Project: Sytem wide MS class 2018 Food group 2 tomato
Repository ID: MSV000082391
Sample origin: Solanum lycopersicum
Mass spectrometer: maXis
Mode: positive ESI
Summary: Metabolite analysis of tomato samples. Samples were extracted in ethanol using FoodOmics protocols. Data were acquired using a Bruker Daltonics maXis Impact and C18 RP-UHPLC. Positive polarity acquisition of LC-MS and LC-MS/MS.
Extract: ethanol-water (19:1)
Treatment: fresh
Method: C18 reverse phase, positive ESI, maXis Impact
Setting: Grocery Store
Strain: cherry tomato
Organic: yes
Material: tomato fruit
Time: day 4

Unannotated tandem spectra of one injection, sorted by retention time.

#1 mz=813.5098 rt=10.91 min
295.890, 7; 299.060, 8; 317.877, 6; 355.068, 6; 533.268, 7; 534.284, 5; 557.268, 14; 743.455, 7; 745.476, 29; 746.479, 15; 813.508, 100

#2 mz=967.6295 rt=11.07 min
683.351, 6; 687.389, 2; 778.562, 2; 967.633, 100

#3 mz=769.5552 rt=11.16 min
216.922, 6; 342.773, 5; 487.222, 5; 767.456, 14; 769.564, 100

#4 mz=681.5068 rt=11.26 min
266.849, 5; 295.895, 13; 678.463, 6; 681.508, 100

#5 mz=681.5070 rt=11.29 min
216.926, 5; 611.469, 8; 679.465, 7; 681.507, 100

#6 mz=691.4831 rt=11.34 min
148.997, 82; 167.008, 4; 216.919, 4; 226.951, 3; 317.874, 3; 583.484, 8; 584.486, 6; 689.521, 4; 691.484, 100

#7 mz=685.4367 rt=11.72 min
683.527, 1; 685.437, 100

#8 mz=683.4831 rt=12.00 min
216.922, 5; 317.874, 6; 559.518, 17; 615.495, 100; 616.502, 31; 617.498, 8

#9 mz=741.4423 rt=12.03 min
313.276, 4; 615.497, 100; 616.503, 45; 617.506, 9

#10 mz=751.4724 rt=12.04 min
148.997, 12; 615.496, 100; 616.504, 40; 617.504, 10; 623.503, 11; 624.509, 6; 625.510, 4; 748.504, 6; 749.514, 12

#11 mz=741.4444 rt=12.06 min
317.880, 5; 615.497, 100; 616.496, 45; 617.508, 9; 738.513, 6

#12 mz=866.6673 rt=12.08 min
216.923, 5; 226.951, 7; 745.477, 5; 863.493, 14; 864.505, 12; 866.669, 100

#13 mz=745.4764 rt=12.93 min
148.998, 12; 158.967, 5; 465.231, 7; 467.253, 14; 489.237, 8; 709.376, 16; 743.469, 9; 745.479, 100

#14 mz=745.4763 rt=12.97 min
149.000, 14; 170.979, 8; 301.210, 10; 325.219, 5; 465.233, 8; 467.252, 13; 489.236, 6; 623.495, 7; 709.384, 41; 710.391, 6; 742.488, 8; 743.002, 5; 743.469, 8; 745.478, 100

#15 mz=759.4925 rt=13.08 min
184.074, 20; 216.921, 9; 218.918, 5; 226.953, 9; 315.229, 10; 325.212, 5; 467.259, 6; 489.237, 9; 490.238, 5; 759.492, 100

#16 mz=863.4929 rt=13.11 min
216.923, 4; 226.953, 3; 583.253, 5; 605.232, 4; 607.256, 7; 608.241, 2; 641.508, 3; 745.497, 3; 793.504, 5; 861.477, 23; 863.493, 100

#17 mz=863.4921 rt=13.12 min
216.929, 3; 218.919, 3; 226.951, 4; 301.214, 3; 325.201, 2; 329.033, 3; 583.256, 10; 607.250, 9; 608.253, 3; 745.466, 4; 793.485, 4; 794.494, 3; 861.477, 46; 863.495, 100

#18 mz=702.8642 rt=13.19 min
90.979, 10; 158.963, 30; 226.952, 100; 227.953, 7; 291.903, 7; 294.942, 5; 362.925, 17; 363.849, 5
